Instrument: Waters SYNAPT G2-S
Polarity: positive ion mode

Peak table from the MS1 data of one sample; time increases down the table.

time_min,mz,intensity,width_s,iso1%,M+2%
25.06,486.504,7.9e2,11,-,-
25.06,464.356,6.2e2,25,-,-
25.06,469.323,9.9e2,4,-,-
25.06,521.529,7.1e2,10,-,-
25.06,537.167,6.7e2,5,-,-
25.06,300.290,6.4e2,29,-,-
25.06,495.264,6.4e2,19,-,-
25.07,612.176,1.1e3,7,-,-
25.07,802.673,7.8e2,5,-,-
25.07,507.510,6.3e2,9,-,-
25.07,487.483,6.5e2,3,-,-
25.08,687.567,7.5e2,5,-,-
25.08,607.394,7.9e2,4,-,-
25.08,657.583,7.1e2,7,-,-
25.09,813.670,8.9e2,7,-,-
25.09,701.403,8.1e2,4,-,-
25.09,661.533,7.2e2,11,-,-
25.09,171.138,6.5e2,17,-,-
25.10,269.099,6.7e2,14,-,-
25.10,673.545,5.9e2,3,-,-
25.11,327.078,9.9e2,22,-,-
25.11,495.266,6.1e2,15,-,-
25.12,164.043,8.3e2,5,-,-
25.12,479.525,6.2e2,7,-,-
25.12,787.677,6.1e2,5,-,-
25.13,384.334,6.6e2,15,-,-
25.13,710.614,6.0e2,4,-,-
25.14,695.537,1.2e3,7,-,-
25.14,469.329,1.1e3,9,-,-
25.14,383.142,6.1e2,11,-,-
25.17,685.441,6.1e2,6,-,-
25.19,507.548,8.7e2,5,51,-
25.21,371.325,5.9e2,25,-,-
25.22,613.184,6.5e2,9,-,-
25.22,787.658,1.0e3,3,-,-
25.22,182.963,6.7e2,13,-,-
25.23,870.659,7.0e2,2,-,-
25.23,604.602,6.5e2,13,-,-
25.24,665.458,9.4e2,6,-,-
25.24,687.563,6.0e2,9,-,-
25.24,870.645,1.1e3,4,-,-
25.24,493.534,9.8e2,7,-,-
25.24,361.366,8.3e2,14,-,-
25.24,695.530,7.5e2,8,53,-
25.24,527.478,7.2e2,13,-,-
25.24,713.514,6.9e2,7,-,-
25.24,835.242,1.3e3,18,-,-
25.24,813.690,1.1e3,3,-,-
25.28,296.295,6.1e2,5,-,-
25.29,277.216,7.9e2,13,-,-
25.29,826.617,1.2e3,5,59,-
25.29,515.534,9.3e2,2,-,-
25.32,367.335,1.2e3,3,-,-
25.32,793.588,6.5e2,3,-,-
25.32,712.521,9.1e2,5,-,-
25.32,826.632,7.8e2,4,-,-
25.32,692.579,6.4e2,12,-,-
25.32,493.530,8.2e2,2,-,-
25.32,813.672,8.0e2,3,-,-
25.33,833.227,1.3e3,2,-,-
25.33,870.654,7.1e2,10,-,-
25.33,612.192,6.1e2,6,-,-
25.33,507.544,6.2e2,4,-,-
25.34,457.271,1.1e3,28,-,-
25.35,505.502,1.2e3,5,-,-
25.35,682.594,7.9e2,10,-,-
25.35,788.663,6.0e2,14,-,-
25.36,657.579,7.3e2,4,-,-
25.37,527.482,8.2e2,6,-,-
25.40,836.229,8.0e2,5,-,-
25.40,827.626,7.2e2,10,-,-
25.43,237.079,8.0e2,12,-,-
25.44,835.225,9.1e2,6,-,-
25.44,664.464,6.4e2,8,-,-
25.45,801.670,8.8e2,2,-,-
25.46,469.331,9.7e2,4,-,-
25.46,458.473,8.9e2,4,-,-
25.46,501.463,8.3e2,16,-,-
25.46,506.501,6.6e2,14,-,-
25.46,464.357,7.6e2,7,-,-
25.47,240.269,7.6e2,7,-,-
25.47,442.301,6.8e2,19,-,-
25.47,802.681,1.0e3,27,-,-
25.48,782.591,1.1e3,4,-,-
25.48,816.709,7.8e2,8,-,-
25.48,452.490,6.9e2,12,-,-
25.50,367.337,9.1e2,6,-,-
25.50,687.570,7.0e2,5,-,-
25.51,557.523,8.7e2,3,-,-
25.52,480.483,8.1e2,23,-,-
25.52,613.186,6.9e2,2,-,-
25.52,788.671,6.6e2,6,-,-
25.53,682.597,8.8e2,2,-,-
25.53,814.679,8.4e2,7,-,-
25.53,533.527,8.1e2,12,-,-
25.53,537.167,6.7e2,13,-,-
25.53,501.503,6.2e2,5,-,-
25.55,783.597,7.7e2,9,40,-
25.55,237.081,7.5e2,2,-,-
25.56,286.310,8.7e2,6,-,-
25.56,457.268,7.1e2,2,-,-
25.57,235.169,7.2e2,3,-,-
25.57,506.498,6.6e2,12,-,-
25.57,300.289,6.8e2,3,-,-
25.57,788.661,6.5e2,7,-,-
25.57,457.271,8.7e2,5,-,-
25.57,537.162,6.8e2,8,-,-
25.58,661.535,9.4e2,18,37,-
25.58,171.139,8.4e2,12,-,-
25.58,515.538,6.2e2,2,-,-
25.58,486.505,6.1e2,10,-,-
25.59,687.545,6.0e2,7,-,-
25.60,827.632,6.6e2,5,-,-
25.60,814.685,1.2e3,7,-,-
25.60,519.514,6.6e2,2,-,-
25.60,371.327,7.1e2,14,-,-
25.61,687.557,8.3e2,8,-,-
25.62,394.347,6.6e2,14,-,-
25.63,297.046,7.1e2,9,-,-
25.65,692.587,9.4e2,7,-,-
25.65,452.397,7.3e2,7,-,-
25.65,355.066,6.8e2,7,-,-
25.65,279.093,6.7e2,14,-,-
25.65,464.360,6.0e2,8,-,-
25.67,515.539,6.3e2,6,-,-
25.67,712.500,6.9e2,7,-,-
25.70,519.511,6.5e2,9,-,-
25.72,673.551,1.1e3,13,-,-
25.72,338.343,6.6e2,4,-,-
25.72,802.691,6.5e2,4,-,-
25.73,826.613,6.9e2,3,-,-
25.73,101.009,6.2e2,8,-,-
25.73,656.586,1.1e3,4,40,-
25.73,237.079,7.6e2,14,-,-
25.73,657.582,7.4e2,8,-,-
25.73,604.600,7.3e2,11,-,-
25.73,501.497,6.5e2,9,-,-
25.74,738.564,1.1e3,4,48,-
25.74,531.512,7.3e2,6,-,-
25.74,254.212,6.2e2,6,-,-
25.77,612.187,9.5e2,4,-,-
25.77,713.515,8.0e2,7,-,-
25.79,480.520,7.2e2,11,-,-
25.79,883.249,6.5e2,7,-,-
25.80,164.043,6.6e2,4,-,-
25.81,485.300,8.0e2,4,-,-
25.81,464.358,7.4e2,2,-,-
25.81,305.303,7.2e2,19,-,-
25.81,515.537,6.5e2,19,-,-
25.81,493.536,6.4e2,5,-,-
25.81,739.575,7.3e2,8,-,-
25.81,329.315,6.4e2,3,-,-
25.82,231.251,6.0e2,5,-,-
25.82,695.534,1.3e3,14,39,-
25.82,237.080,7.8e2,7,-,-
25.82,514.541,6.7e2,1,-,-
25.83,630.615,7.0e2,17,-,-
25.84,814.689,1.0e3,5,-,-
25.84,531.510,7.7e2,11,-,-
25.84,683.600,6.1e2,4,54,-
25.84,227.201,1.2e3,17,-,-
25.84,813.691,1.2e3,2,-,-
25.84,486.501,8.5e2,31,-,-
25.84,783.608,6.9e2,11,-,-
25.84,696.536,6.4e2,7,-,-
25.87,485.301,9.2e2,13,-,-
25.87,600.427,6.6e2,8,-,-
25.87,519.511,6.2e2,7,37,-
25.87,361.361,8.7e2,8,-,-
25.87,501.458,7.5e2,4,-,-
25.87,371.065,7.4e2,6,-,-
25.91,531.518,6.8e2,5,-,-
25.91,284.295,6.1e2,32,-,-
25.93,814.677,7.3e2,8,-,-
25.94,487.483,6.2e2,6,-,-
25.96,286.310,9.0e2,28,-,-
25.96,507.548,9.0e2,42,-,-
25.96,782.607,8.1e2,2,-,-
25.96,506.500,6.5e2,9,-,-
25.96,442.301,6.4e2,12,-,-
25.96,644.450,6.0e2,4,-,-
25.97,613.180,6.5e2,18,-,-
25.97,694.537,6.1e2,8,-,-
25.97,355.068,1.3e3,4,-,-
25.97,338.341,7.0e2,4,-,-
25.97,533.528,7.0e2,8,-,-
25.97,685.198,6.0e2,3,-,-
25.97,687.570,6.0e2,7,-,-
25.98,527.478,8.2e2,24,47,-
25.98,217.105,8.1e2,23,-,-
25.98,237.077,6.1e2,3,-,-
25.98,741.589,6.0e2,10,-,-
25.98,447.346,7.0e2,5,-,-
25.99,692.594,7.6e2,2,-,-
26.00,514.535,1.2e3,5,-,-
26.00,383.324,6.8e2,2,-,-
26.00,515.517,6.0e2,7,-,-
26.01,814.674,7.3e2,6,-,-
26.01,480.488,7.0e2,2,-,-
26.04,657.580,8.4e2,14,-,-
26.04,507.511,7.8e2,19,-,-
26.04,501.502,6.5e2,2,-,-
26.06,533.523,7.5e2,8,-,-
26.06,684.200,7.0e2,7,-,-
26.06,286.311,6.8e2,5,-,-
26.06,494.500,6.5e2,7,-,-
26.06,692.595,7.2e2,1,-,-
26.06,501.498,7.1e2,22,-,-
26.06,816.686,6.2e2,7,-,-
26.08,661.536,7.1e2,10,-,-
26.09,694.544,1.2e3,31,-,-
26.10,883.249,8.6e2,14,-,-
26.10,480.487,8.1e2,6,-,-
26.10,613.176,7.5e2,3,-,-
26.11,814.684,9.0e2,14,-,-
26.11,788.668,6.7e2,16,-,-
26.12,782.603,6.1e2,5,-,-
26.14,466.505,8.8e2,23,-,-
26.15,531.511,7.7e2,16,-,-
26.17,355.069,1.3e3,25,-,-
26.17,695.552,6.6e2,9,-,-
26.17,630.612,6.4e2,14,-,-
26.21,710.609,6.3e2,10,-,-
26.22,657.583,7.8e2,6,-,-
26.23,712.520,9.2e2,6,-,-
26.23,677.507,6.2e2,7,-,-
26.24,469.334,6.3e2,3,-,-
26.25,802.686,1.1e3,10,-,-
26.25,527.474,7.4e2,7,-,-
26.25,661.528,6.2e2,11,-,-
26.25,613.183,6.1e2,4,-,-
26.25,171.138,8.6e2,4,-,-
26.25,817.696,6.1e2,4,-,-
26.26,802.677,6.4e2,2,-,-
26.27,687.567,7.8e2,27,-,-
26.27,738.579,6.6e2,8,71,-
26.28,657.588,6.6e2,2,-,-
26.30,527.482,9.8e2,1,-,-
26.30,507.552,7.5e2,1,-,-
26.30,371.063,7.4e2,8,-,-
26.30,687.555,7.1e2,12,-,-
26.30,814.698,6.6e2,2,-,-
26.30,217.106,8.0e2,7,-,-
26.31,413.265,1.2e3,7,-,-
26.31,111.117,6.9e2,2,-,-
26.31,682.595,8.7e2,23,-,-
26.31,300.290,7.0e2,12,-,-
26.31,836.222,6.9e2,3,-,-
26.31,644.454,6.2e2,3,-,-
26.31,521.526,6.2e2,5,-,-
26.32,501.463,1.1e3,16,-,-
26.32,457.270,9.2e2,13,-,-
26.32,515.478,7.5e2,6,-,-
26.32,703.559,6.0e2,6,-,-
26.33,802.674,8.0e2,7,-,-
26.33,694.554,6.8e2,4,-,-
26.34,537.163,6.6e2,7,-,-
26.34,241.235,1.0e3,5,-,-
26.35,531.512,8.2e2,6,48,-
26.35,692.575,6.4e2,5,-,-
26.35,692.595,6.1e2,10,-,-
26.41,370.357,6.6e2,8,-,-
26.42,883.254,6.5e2,10,-,-
26.43,650.517,7.0e2,13,-,-
26.45,297.043,6.2e2,4,-,-
26.46,515.515,6.8e2,9,-,-
26.46,816.687,8.4e2,8,-,-
26.46,661.530,6.6e2,19,-,-
26.47,493.527,8.3e2,3,-,-
26.47,613.177,7.6e2,3,-,-
26.48,439.349,6.2e2,2,-,-
26.49,277.216,9.2e2,34,-,-
26.50,470.329,7.0e2,17,-,-
26.50,802.683,8.8e2,21,-,-
26.50,480.483,8.0e2,40,-,-
26.50,884.249,7.7e2,19,-,-
26.50,696.541,7.2e2,5,-,-
26.50,710.607,7.1e2,16,-,-
26.50,673.553,8.3e2,19,55,-
26.51,455.312,1.0e3,49,-,-
26.51,837.234,8.4e2,17,-,-
26.51,439.351,8.7e2,4,-,-
26.51,133.086,6.0e2,6,-,-
26.55,604.601,6.8e2,14,-,-
26.55,527.483,6.6e2,3,-,-
26.55,703.531,6.2e2,3,-,-
26.56,296.294,6.3e2,14,-,-
26.56,515.536,8.7e2,18,-,-
26.57,457.272,7.8e2,13,-,-
26.57,481.811,6.7e2,3,-,-
26.57,214.914,6.2e2,3,-,-
26.58,801.689,1.1e3,1,-,-
26.59,788.665,6.5e2,8,-,-
26.59,442.301,7.4e2,14,-,-
26.60,439.353,1.2e3,13,-,-
26.60,787.652,7.3e2,8,-,-
26.60,837.232,6.2e2,9,-,-
26.64,533.525,7.0e2,6,-,-
26.65,455.309,6.7e2,9,-,-
26.65,814.694,6.2e2,6,-,-
26.66,687.557,6.0e2,3,-,-
26.66,531.511,8.8e2,7,-,-
26.66,514.536,8.8e2,5,-,-
26.66,480.521,7.6e2,5,-,-
26.66,883.244,7.1e2,20,-,-
26.66,279.094,6.5e2,8,-,-
26.67,836.228,1.2e3,8,-,-
26.67,612.186,1.3e3,5,-,-
26.67,361.365,9.5e2,19,-,-
26.67,458.474,8.7e2,1,49,-
26.68,343.295,8.9e2,4,-,-
26.68,527.477,7.6e2,25,-,-
26.68,536.171,7.4e2,4,-,-
26.68,883.255,6.8e2,4,-,-
26.68,816.686,8.1e2,2,52,-
26.71,663.453,7.5e2,9,-,-
26.71,487.483,6.4e2,28,-,-
26.73,787.668,1.2e3,3,-,-
26.73,171.139,7.6e2,12,-,-
26.73,535.543,7.1e2,16,-,-
26.75,677.509,7.3e2,12,-,-
26.76,480.486,7.7e2,9,-,-
26.77,814.683,7.2e2,18,-,-
26.79,695.535,1.2e3,19,-,-
26.79,884.250,7.2e2,11,-,-
26.79,240.271,6.5e2,3,-,-
26.79,493.533,1.1e3,10,-,-
26.79,604.602,7.2e2,8,-,-
26.81,537.164,6.7e2,17,-,-
26.82,455.314,8.7e2,17,-,-
26.82,442.297,6.9e2,4,-,-
26.82,657.585,8.6e2,9,-,-
26.82,477.502,6.1e2,6,-,-
26.82,501.499,6.0e2,10,-,-
26.83,711.519,1.1e3,5,-,-
26.83,85.102,7.3e2,4,-,-
26.83,883.248,8.3e2,9,-,-
26.83,710.605,6.7e2,7,-,-
26.83,703.560,6.7e2,9,-,-
26.84,531.510,8.3e2,14,-,-
26.84,343.293,6.3e2,4,-,-
26.84,480.481,6.4e2,12,-,-
26.85,814.690,8.9e2,7,-,-
26.85,413.263,8.5e2,1,-,-
26.85,677.508,6.0e2,5,-,-
26.85,661.536,8.5e2,12,-,-
26.85,527.481,6.6e2,13,-,-
26.90,664.454,6.6e2,11,-,-
26.90,227.200,1.2e3,54,-,-
26.90,836.245,8.1e2,8,-,-
26.90,284.295,6.2e2,13,-,-
26.94,713.514,6.7e2,9,-,-
26.96,673.551,9.3e2,10,-,-
26.96,370.354,1.1e3,28,-,-
26.96,515.478,7.2e2,9,-,-
26.96,788.662,6.7e2,8,-,-
26.96,214.916,6.6e2,18,-,-
26.96,688.478,6.4e2,8,-,-
26.97,682.596,9.0e2,2,-,-
26.97,455.315,8.8e2,12,-,-
26.97,687.566,7.0e2,10,-,-
26.97,741.589,6.9e2,2,-,-
26.98,277.215,8.2e2,4,-,-
26.99,536.170,8.3e2,3,-,-
27.00,816.689,1.1e3,11,-,-
27.00,279.093,7.1e2,21,-,-
27.00,657.580,6.7e2,14,-,-
27.01,487.485,6.0e2,3,-,-
27.01,217.106,7.6e2,19,-,-
27.02,514.533,1.2e3,24,-,-
27.02,469.331,9.7e2,5,-,-
27.04,663.448,8.4e2,6,-,-
27.05,480.484,8.7e2,36,-,-
27.05,466.504,7.8e2,14,-,-
27.05,305.303,7.8e2,17,-,-
27.05,134.118,7.0e2,24,-,-
27.06,612.187,1.3e3,3,-,-
27.06,787.664,1.1e3,7,-,-
27.06,343.294,7.9e2,6,-,-
27.07,464.357,7.0e2,8,-,-
27.07,383.330,1.2e3,11,-,-
27.07,673.551,9.3e2,20,-,-
27.12,241.238,6.7e2,7,-,-
27.13,361.363,6.6e2,6,-,-
27.14,507.513,6.3e2,12,-,-
27.16,688.204,1.1e3,6,47,-
27.17,451.490,8.5e2,5,-,-
27.17,801.669,8.2e2,4,-,-
27.17,505.488,8.1e2,3,-,-
27.17,442.298,8.0e2,6,-,-
27.17,836.241,7.5e2,3,60,-
27.17,813.692,7.1e2,11,74,-
27.20,835.220,6.7e2,5,-,-
27.23,787.670,1.1e3,3,-,-
27.23,657.586,8.2e2,10,-,-
27.23,217.106,7.2e2,6,-,-
27.23,519.511,7.2e2,30,-,-
27.23,817.701,6.7e2,7,-,-
27.24,802.686,7.9e2,5,30,-
27.24,161.096,7.0e2,9,-,-
